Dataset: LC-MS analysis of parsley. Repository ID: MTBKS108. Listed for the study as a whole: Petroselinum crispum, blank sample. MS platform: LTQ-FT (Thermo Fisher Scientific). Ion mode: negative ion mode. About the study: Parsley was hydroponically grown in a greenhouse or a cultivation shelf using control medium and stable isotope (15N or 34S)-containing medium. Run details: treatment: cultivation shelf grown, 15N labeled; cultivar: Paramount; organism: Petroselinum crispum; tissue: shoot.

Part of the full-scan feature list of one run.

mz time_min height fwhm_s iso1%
409.1560 12.28 6.4e4 13 21
165.0399 12.28 6.0e4 7 -
513.1222 12.28 4.2e4 12 -
461.1507 12.30 8.4e4 12 20
207.0506 12.30 6.2e4 31 -
207.0509 12.30 6.0e4 12 -
529.1304 12.30 5.9e4 13 -
811.2348 12.30 4.1e4 21 38
399.1270 12.30 3.5e4 15 -
525.0625 12.30 3.4e4 12 -
293.0642 12.30 2.8e4 17 -
461.1274 12.30 2.8e4 15 -
361.1142 12.30 2.4e4 17 -
537.1669 12.33 5.4e4 22 -
239.0774 12.33 2.8e4 22 -
731.2456 12.33 2.2e4 10 -
255.0721 12.33 2.2e4 15 -
419.1404 12.36 6.8e4 24 -
473.0911 12.36 3.7e4 7 -
785.2325 12.36 3.5e4 7 -
689.1658 12.36 3.0e4 7 -
789.6467 12.36 2.1e4 31 -
871.2455 12.36 2.1e4 8 -
873.2613 12.36 2.1e4 10 -
245.0642 12.38 9.4e4 8 -
893.2992 12.38 6.9e4 8 49
379.1011 12.38 5.5e4 10 -
633.1286 12.38 5.3e4 8 -
1033.2996 12.38 4.8e4 10 -
733.2600 12.38 4.6e4 8 -
317.1087 12.38 4.2e4 13 -
690.9555 12.38 3.8e4 24 -
417.1248 12.38 3.8e4 15 -
449.1509 12.38 3.3e4 11 -
523.1672 12.38 3.2e4 16 -
685.0992 12.38 2.5e4 8 -
502.5206 12.38 2.1e4 13 -
345.4836 12.38 2.1e4 15 -
783.2176 12.38 2.1e4 16 -
381.0982 12.38 2.1e4 11 -
551.1830 12.41 1.1e5 11 20
1053.3376 12.41 1.1e5 8 38
165.0400 12.41 1.0e5 22 -
945.2704 12.41 8.6e4 10 36
375.1142 12.41 6.4e4 41 16
581.1934 12.41 5.7e4 15 15
165.0406 12.41 5.3e4 15 -
539.1827 12.41 4.3e4 8 -
593.1569 12.41 3.8e4 15 -
552.7695 12.41 3.4e4 27 -
615.1539 12.41 3.2e4 8 -
883.2692 12.41 3.0e4 6 -
611.2037 12.41 2.5e4 10 -
697.2040 12.41 2.4e4 14 -
891.2821 12.41 2.1e4 8 -
651.1155 12.44 7.9e4 10 -
227.0770 12.44 7.4e4 5 -
699.2193 12.44 6.4e4 13 26
1043.3091 12.44 3.9e4 8 49
689.1897 12.44 3.1e4 8 -
1155.3838 12.44 2.7e4 5 -
1155.2881 12.44 2.4e4 6 -
1193.3377 12.44 2.3e4 6 -
859.2570 12.44 2.3e4 12 -
479.1384 12.44 2.1e4 14 -
1105.3088 12.46 1.2e5 10 47
243.0488 12.46 1.1e5 8 -
741.2302 12.46 9.5e4 14 29
683.2039 12.46 6.4e4 17 25
771.2405 12.46 4.8e4 12 37
273.0594 12.46 4.3e4 21 -
813.1687 12.46 4.2e4 14 33
943.2553 12.46 2.7e4 12 59
690.9634 12.46 2.6e4 22 -
641.0871 12.46 2.6e4 8 -
1145.2581 12.46 2.2e4 7 -
1215.3907 12.46 2.1e4 10 -
639.1990 12.49 7.1e4 17 24
1013.2366 12.49 4.6e4 11 29
1173.3807 12.49 4.3e4 10 48
873.1065 12.49 3.0e4 15 -
567.1388 12.49 2.5e4 11 -
843.1792 12.49 2.1e4 13 -
909.2712 12.52 7.5e4 12 32
771.0514 12.52 6.0e4 15 28
566.1574 12.52 3.2e4 11 54
1011.2206 12.52 3.1e4 11 -
703.0870 12.52 3.0e4 13 -
1275.3301 12.52 2.1e4 7 -
873.2135 12.55 2.5e4 14 -
741.1476 12.55 2.1e4 23 -
509.0660 12.58 6.8e4 19 13
266.9890 12.58 3.0e4 18 -
611.1208 12.58 2.7e4 17 17
331.0881 12.58 2.5e4 17 -
611.0142 12.62 2.3e4 15 -
605.1573 12.65 7.9e4 26 21
479.0553 12.65 3.6e4 13 -
339.0739 12.69 2.3e4 13 -
309.0633 12.73 2.3e4 12 -
